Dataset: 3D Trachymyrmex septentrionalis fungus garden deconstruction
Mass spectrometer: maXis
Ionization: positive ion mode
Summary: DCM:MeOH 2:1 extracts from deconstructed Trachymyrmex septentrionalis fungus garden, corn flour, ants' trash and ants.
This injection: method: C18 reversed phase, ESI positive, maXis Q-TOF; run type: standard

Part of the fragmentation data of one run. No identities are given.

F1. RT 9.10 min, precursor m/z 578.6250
109.107 (8), 267.263 (10), 270.312 (15), 282.284 (9), 296.256 (12), 300.323 (11), 310.310 (10), 313.287 (9), 323.338 (8), 324.359 (8), 562.618 (9), 575.403 (11), 576.645 (21), 578.624 (100)

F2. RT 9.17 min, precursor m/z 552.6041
189.163 (9), 267.272 (25), 269.310 (7), 282.315 (25), 284.329 (11), 296.325 (64), 297.320 (9), 298.335 (9), 300.326 (11), 356.393 (29), 534.593 (9), 550.538 (7), 550.619 (100), 552.604 (77)

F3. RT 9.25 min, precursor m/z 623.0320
289.947 (9), 331.953 (13), 351.960 (8), 393.969 (27), 413.976 (20), 415.971 (15), 455.986 (22), 475.994 (25), 477.993 (35), 540.006 (100), 541.009 (14), 558.016 (30), 620.705 (23), 623.033 (83)

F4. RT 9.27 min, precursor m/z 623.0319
289.942 (11), 331.952 (12), 351.959 (10), 393.968 (23), 413.977 (19), 415.972 (15), 455.987 (25), 475.994 (26), 477.991 (34), 540.006 (100), 541.007 (14), 558.019 (36), 620.705 (17), 623.030 (85)

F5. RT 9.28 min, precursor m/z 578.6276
163.151 (13), 267.264 (21), 268.296 (12), 270.314 (16), 284.342 (14), 300.325 (100), 313.370 (13), 323.339 (18), 324.294 (13), 324.357 (20), 326.375 (18), 352.399 (13), 576.441 (15), 576.632 (20)

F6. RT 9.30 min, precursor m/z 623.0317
289.942 (9), 331.954 (17), 351.957 (11), 393.971 (22), 413.977 (15), 415.969 (13), 455.988 (27), 475.992 (23), 477.991 (46), 540.005 (100), 541.010 (14), 558.015 (32), 620.707 (20), 623.034 (88)

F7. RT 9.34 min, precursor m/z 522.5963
110.075 (5), 187.149 (4), 268.301 (9), 270.318 (7), 272.293 (10), 282.321 (6), 284.332 (6), 286.306 (4), 291.142 (4), 296.341 (9), 328.360 (7), 434.396 (4), 520.583 (8), 522.594 (100)

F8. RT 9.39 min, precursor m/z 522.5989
139.034 (5), 213.238 (6), 268.301 (5), 270.321 (14), 282.304 (6), 284.330 (6), 293.131 (5), 296.306 (12), 312.367 (5), 328.361 (8), 329.365 (5), 338.388 (6), 519.575 (6), 522.595 (100)

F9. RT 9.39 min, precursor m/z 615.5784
149.134 (6), 155.054 (5), 215.186 (5), 295.315 (4), 337.173 (5), 397.216 (5), 615.581 (100)

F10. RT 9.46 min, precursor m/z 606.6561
109.100 (4), 267.270 (10), 284.337 (8), 296.328 (6), 297.292 (4), 300.322 (5), 310.323 (6), 323.322 (9), 328.354 (7), 340.392 (7), 352.401 (10), 590.651 (5), 604.676 (8), 606.657 (100)

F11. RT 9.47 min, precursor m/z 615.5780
104.993 (5), 108.049 (4), 165.054 (5), 197.212 (5), 243.211 (5), 262.227 (4), 341.206 (5), 381.372 (5), 460.047 (4), 613.530 (8), 615.579 (100)

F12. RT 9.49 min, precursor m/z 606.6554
163.143 (3), 267.269 (13), 282.315 (5), 296.331 (9), 298.317 (5), 310.341 (7), 323.338 (7), 324.315 (4), 324.364 (4), 327.349 (4), 352.395 (5), 604.566 (5), 604.650 (7), 606.652 (100)

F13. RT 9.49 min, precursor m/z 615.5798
167.992 (5), 193.087 (4), 195.103 (4), 219.138 (7), 247.250 (6), 253.099 (4), 253.165 (5), 393.974 (4), 578.618 (5), 613.543 (15), 615.583 (100)

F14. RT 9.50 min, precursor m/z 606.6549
98.090 (5), 267.268 (13), 284.337 (8), 296.333 (10), 298.309 (5), 299.305 (5), 323.332 (11), 352.393 (9), 353.396 (6), 356.392 (6), 590.663 (5), 604.549 (6), 604.651 (10), 606.655 (100)

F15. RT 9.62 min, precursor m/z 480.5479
163.104 (3), 227.214 (3), 281.121 (3), 282.306 (3), 284.329 (4), 312.359 (3), 328.358 (13), 329.370 (3), 338.375 (7), 356.387 (4), 357.391 (4), 480.546 (100)

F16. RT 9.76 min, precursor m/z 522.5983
223.085 (6), 225.053 (6), 270.314 (14), 282.312 (9), 296.329 (6), 310.110 (6), 311.380 (9), 328.352 (18), 356.381 (7), 432.203 (7), 506.570 (7), 519.348 (6), 520.581 (11), 522.594 (100)

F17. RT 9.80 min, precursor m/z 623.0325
245.936 (10), 331.955 (16), 393.972 (30), 413.977 (13), 415.971 (13), 455.986 (21), 457.988 (11), 475.996 (26), 477.991 (35), 540.007 (95), 541.009 (10), 558.020 (32), 620.709 (29), 623.032 (100)

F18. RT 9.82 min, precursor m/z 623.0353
331.949 (14), 351.963 (9), 353.957 (12), 393.969 (29), 413.975 (12), 415.975 (20), 455.991 (21), 475.994 (21), 477.990 (41), 540.005 (100), 541.013 (15), 558.016 (43), 620.704 (43), 623.030 (72)

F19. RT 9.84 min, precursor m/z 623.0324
289.943 (12), 329.957 (13), 351.961 (18), 393.966 (39), 415.971 (12), 455.986 (31), 457.986 (11), 475.993 (24), 477.987 (58), 540.007 (91), 541.010 (14), 558.016 (37), 620.706 (45), 623.031 (100)

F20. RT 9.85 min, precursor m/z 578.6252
152.152 (4), 193.198 (5), 251.023 (3), 268.280 (5), 270.278 (4), 270.319 (6), 282.317 (7), 298.305 (5), 300.323 (21), 326.376 (7), 575.406 (7), 576.616 (4), 576.647 (5), 578.620 (100)

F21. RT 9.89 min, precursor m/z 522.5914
244.257 (4), 268.259 (5), 268.298 (13), 270.312 (15), 282.311 (16), 296.331 (8), 300.319 (6), 302.198 (6), 317.215 (4), 328.357 (25), 339.379 (5), 356.392 (8), 520.580 (23), 522.597 (100)

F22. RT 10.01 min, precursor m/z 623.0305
300.324 (16), 331.949 (15), 393.966 (35), 395.973 (15), 413.972 (28), 415.970 (22), 455.989 (19), 475.995 (45), 477.990 (63), 540.004 (91), 541.004 (21), 558.016 (29), 620.707 (85), 623.036 (100)

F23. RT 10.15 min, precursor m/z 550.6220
223.063 (7), 267.266 (34), 270.307 (6), 272.293 (10), 282.317 (9), 284.301 (6), 284.332 (6), 285.333 (8), 296.333 (34), 338.377 (13), 356.395 (31), 388.219 (7), 484.230 (7), 550.624 (100)

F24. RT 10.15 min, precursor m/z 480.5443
161.139 (6), 228.265 (6), 256.301 (5), 257.308 (7), 265.075 (5), 328.352 (16), 338.378 (9), 340.393 (6), 356.369 (9), 480.549 (100)

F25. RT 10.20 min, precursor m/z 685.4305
165.161 (4), 203.146 (3), 209.119 (4), 683.427 (4), 685.432 (100)

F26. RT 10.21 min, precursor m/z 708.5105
439.201 (19), 495.266 (73), 496.271 (20), 497.278 (8), 551.261 (4), 551.327 (100), 552.328 (30), 553.330 (11), 607.393 (79), 608.394 (29), 609.426 (6), 663.456 (36), 664.458 (22), 665.467 (7)

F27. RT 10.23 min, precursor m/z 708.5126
439.202 (19), 440.204 (4), 495.266 (100), 496.269 (29), 497.280 (6), 551.327 (88), 552.332 (34), 553.331 (7), 607.392 (69), 608.394 (27), 609.401 (6), 663.455 (41), 664.458 (17), 665.463 (6)

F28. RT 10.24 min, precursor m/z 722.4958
439.206 (5), 495.267 (31), 496.266 (7), 551.326 (28), 552.329 (11), 607.393 (23), 608.395 (7), 663.453 (9), 664.457 (6), 685.432 (100), 686.442 (3), 703.431 (3)

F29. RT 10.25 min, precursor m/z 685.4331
685.243 (1), 685.435 (100)

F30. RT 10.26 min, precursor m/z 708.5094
439.202 (23), 440.204 (6), 495.265 (100), 496.272 (33), 497.277 (5), 551.329 (87), 552.331 (33), 553.332 (9), 607.388 (98), 608.393 (40), 609.414 (6), 663.452 (34), 664.455 (13), 665.469 (5)

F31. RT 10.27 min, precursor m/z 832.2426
167.055 (32), 225.042 (38), 239.094 (55), 240.098 (12), 281.050 (11), 299.062 (60), 300.066 (18), 301.059 (10), 355.071 (100), 356.071 (24), 357.070 (14), 359.030 (29), 373.083 (17), 415.034 (21)

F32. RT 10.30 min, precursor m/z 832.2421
167.055 (35), 225.043 (23), 239.095 (87), 240.095 (18), 281.049 (18), 299.062 (99), 300.066 (21), 355.070 (100), 356.071 (43), 357.065 (21), 359.028 (31), 360.026 (21), 415.039 (21), 429.087 (22)

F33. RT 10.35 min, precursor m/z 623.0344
300.324 (22), 331.957 (15), 373.960 (10), 393.967 (12), 393.985 (13), 413.976 (21), 415.974 (24), 455.984 (16), 475.987 (23), 477.989 (41), 540.010 (100), 558.014 (27), 620.706 (84), 623.037 (78)

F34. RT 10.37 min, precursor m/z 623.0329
103.007 (12), 245.933 (10), 264.936 (11), 300.326 (22), 393.974 (32), 455.990 (23), 457.987 (22), 475.993 (21), 477.989 (40), 540.005 (100), 541.003 (17), 558.015 (34), 620.712 (64), 623.033 (91)

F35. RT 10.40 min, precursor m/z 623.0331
289.947 (20), 300.322 (19), 352.957 (11), 393.969 (20), 413.983 (12), 415.973 (14), 455.993 (32), 475.993 (21), 477.989 (54), 540.002 (87), 541.010 (12), 558.013 (35), 620.705 (65), 623.032 (100)

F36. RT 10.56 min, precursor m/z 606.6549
109.103 (6), 217.193 (5), 226.949 (5), 268.986 (6), 284.333 (7), 285.298 (6), 296.327 (6), 323.328 (11), 326.374 (5), 328.361 (11), 356.371 (5), 603.410 (6), 604.645 (9), 606.652 (100)

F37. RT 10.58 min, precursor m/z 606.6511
118.050 (6), 151.150 (6), 180.015 (6), 200.206 (6), 267.276 (5), 294.315 (7), 296.325 (15), 310.346 (12), 324.316 (6), 341.399 (6), 352.389 (9), 569.351 (5), 604.696 (6), 606.650 (100)

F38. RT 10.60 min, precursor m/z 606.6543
95.090 (10), 267.263 (22), 268.268 (7), 282.276 (6), 282.312 (7), 284.286 (8), 284.327 (7), 296.332 (13), 323.332 (21), 324.319 (11), 328.365 (12), 352.397 (17), 356.378 (9), 606.654 (100)

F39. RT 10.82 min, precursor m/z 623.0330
254.285 (16), 287.943 (16), 291.944 (24), 300.319 (24), 338.379 (18), 393.966 (24), 455.994 (32), 457.985 (24), 475.996 (33), 477.987 (71), 540.011 (87), 558.020 (26), 620.712 (83), 623.028 (100)

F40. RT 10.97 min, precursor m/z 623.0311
289.943 (21), 300.334 (22), 351.959 (22), 393.967 (36), 413.984 (20), 455.975 (33), 475.986 (45), 477.976 (35), 540.002 (100), 541.007 (38), 558.000 (22), 558.032 (23), 620.708 (88), 623.026 (97)

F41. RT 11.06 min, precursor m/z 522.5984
105.073 (6), 109.100 (6), 110.092 (7), 253.064 (6), 261.140 (5), 268.294 (8), 272.306 (6), 282.317 (13), 283.317 (6), 328.355 (22), 329.360 (8), 453.223 (5), 506.519 (7), 522.594 (100)

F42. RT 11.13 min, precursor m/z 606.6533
228.226 (6), 256.959 (5), 267.272 (19), 268.275 (5), 284.275 (10), 284.302 (12), 284.332 (8), 305.210 (5), 323.332 (20), 328.316 (6), 352.390 (8), 520.557 (6), 604.392 (7), 606.653 (100)

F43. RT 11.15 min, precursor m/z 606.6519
255.239 (7), 267.262 (8), 284.292 (23), 285.294 (7), 294.315 (7), 297.250 (6), 323.330 (15), 324.330 (11), 328.357 (6), 337.201 (8), 352.398 (11), 541.310 (6), 592.663 (8), 606.652 (100)

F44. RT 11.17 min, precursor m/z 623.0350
269.930 (19), 292.927 (17), 300.326 (30), 353.952 (13), 393.965 (33), 415.982 (19), 455.980 (24), 477.991 (26), 540.003 (100), 541.004 (22), 620.629 (19), 620.710 (61), 621.445 (14), 623.031 (91)

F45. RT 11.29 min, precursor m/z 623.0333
208.964 (11), 282.310 (14), 300.326 (14), 331.948 (14), 393.970 (13), 413.977 (11), 415.973 (17), 455.989 (27), 475.994 (17), 477.995 (31), 540.002 (100), 558.018 (17), 620.705 (57), 623.033 (51)

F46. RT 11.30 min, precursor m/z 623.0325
300.326 (46), 331.955 (16), 393.974 (27), 411.986 (13), 415.975 (14), 455.982 (36), 475.995 (39), 477.991 (37), 539.965 (18), 540.008 (92), 540.999 (16), 558.016 (24), 620.704 (100), 623.041 (57)

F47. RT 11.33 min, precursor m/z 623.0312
282.314 (15), 300.320 (30), 301.333 (19), 351.951 (15), 354.938 (15), 393.965 (23), 415.961 (17), 456.000 (15), 476.002 (19), 477.989 (27), 540.006 (59), 558.014 (31), 620.709 (100), 623.033 (65)

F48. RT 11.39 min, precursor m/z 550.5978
250.143 (35), 267.239 (26), 267.272 (40), 268.258 (51), 268.302 (25), 270.316 (23), 272.289 (36), 284.336 (24), 296.332 (90), 297.337 (32), 309.148 (24), 356.394 (60), 535.585 (27), 548.617 (100)

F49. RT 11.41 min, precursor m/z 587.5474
341.363 (1), 545.518 (1), 585.620 (1), 587.544 (100)

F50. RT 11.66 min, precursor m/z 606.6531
101.062 (5), 178.968 (6), 259.265 (6), 267.271 (8), 282.318 (9), 296.329 (13), 297.325 (5), 323.328 (7), 328.354 (8), 352.399 (5), 590.690 (5), 604.401 (5), 604.661 (6), 606.657 (100)

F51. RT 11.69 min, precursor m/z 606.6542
203.105 (5), 267.269 (17), 282.320 (7), 296.331 (6), 310.346 (7), 328.350 (7), 335.182 (6), 352.413 (5), 354.395 (7), 521.588 (5), 590.670 (8), 604.477 (6), 604.708 (9), 606.656 (100)

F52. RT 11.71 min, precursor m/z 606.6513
184.207 (5), 267.124 (4), 267.261 (7), 282.316 (10), 296.338 (7), 299.338 (6), 324.330 (5), 326.385 (6), 328.356 (10), 352.357 (6), 352.386 (8), 603.441 (4), 604.637 (9), 606.648 (100)

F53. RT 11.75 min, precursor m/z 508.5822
254.284 (1), 256.276 (1), 256.300 (3), 272.291 (2), 284.332 (1), 300.319 (1), 338.371 (1), 340.397 (1), 356.388 (12), 357.388 (1), 506.565 (1), 508.579 (100)

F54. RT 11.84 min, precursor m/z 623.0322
300.325 (41), 310.316 (21), 331.953 (35), 333.956 (20), 393.973 (26), 413.980 (24), 476.017 (33), 477.986 (64), 540.002 (92), 558.016 (47), 620.395 (26), 620.706 (100), 621.419 (22), 623.030 (76)

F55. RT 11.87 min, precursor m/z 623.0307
287.945 (15), 291.936 (13), 300.324 (21), 301.336 (17), 309.947 (12), 413.977 (17), 475.981 (22), 477.982 (30), 540.008 (82), 541.005 (19), 558.019 (32), 620.707 (100), 621.414 (14), 623.028 (71)

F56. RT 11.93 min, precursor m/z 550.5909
147.978 (4), 174.189 (4), 211.096 (4), 241.148 (4), 267.268 (13), 273.298 (5), 295.307 (4), 296.335 (6), 298.314 (8), 326.352 (4), 340.364 (4), 356.387 (4), 548.608 (5), 550.589 (100)

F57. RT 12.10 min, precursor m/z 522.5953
125.089 (3), 174.005 (4), 270.311 (9), 282.310 (7), 296.329 (7), 298.340 (4), 328.353 (6), 354.982 (3), 356.396 (5), 370.407 (3), 519.270 (6), 520.521 (4), 520.587 (5), 522.595 (100)

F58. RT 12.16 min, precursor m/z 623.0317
331.950 (12), 351.956 (12), 373.964 (8), 393.971 (16), 413.979 (15), 415.970 (18), 455.988 (17), 475.999 (20), 477.991 (39), 540.006 (100), 541.014 (9), 558.020 (33), 620.700 (18), 623.032 (96)

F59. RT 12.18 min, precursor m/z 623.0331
289.942 (7), 331.954 (10), 351.959 (8), 393.970 (26), 413.976 (14), 415.973 (10), 455.989 (19), 475.992 (24), 477.990 (35), 540.005 (100), 541.014 (10), 558.016 (27), 620.707 (12), 623.033 (87)

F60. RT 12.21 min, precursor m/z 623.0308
158.967 (12), 287.946 (14), 331.954 (15), 393.970 (35), 413.977 (28), 415.973 (16), 455.986 (20), 475.992 (28), 477.990 (35), 540.006 (94), 541.012 (26), 558.014 (43), 620.716 (14), 623.032 (100)
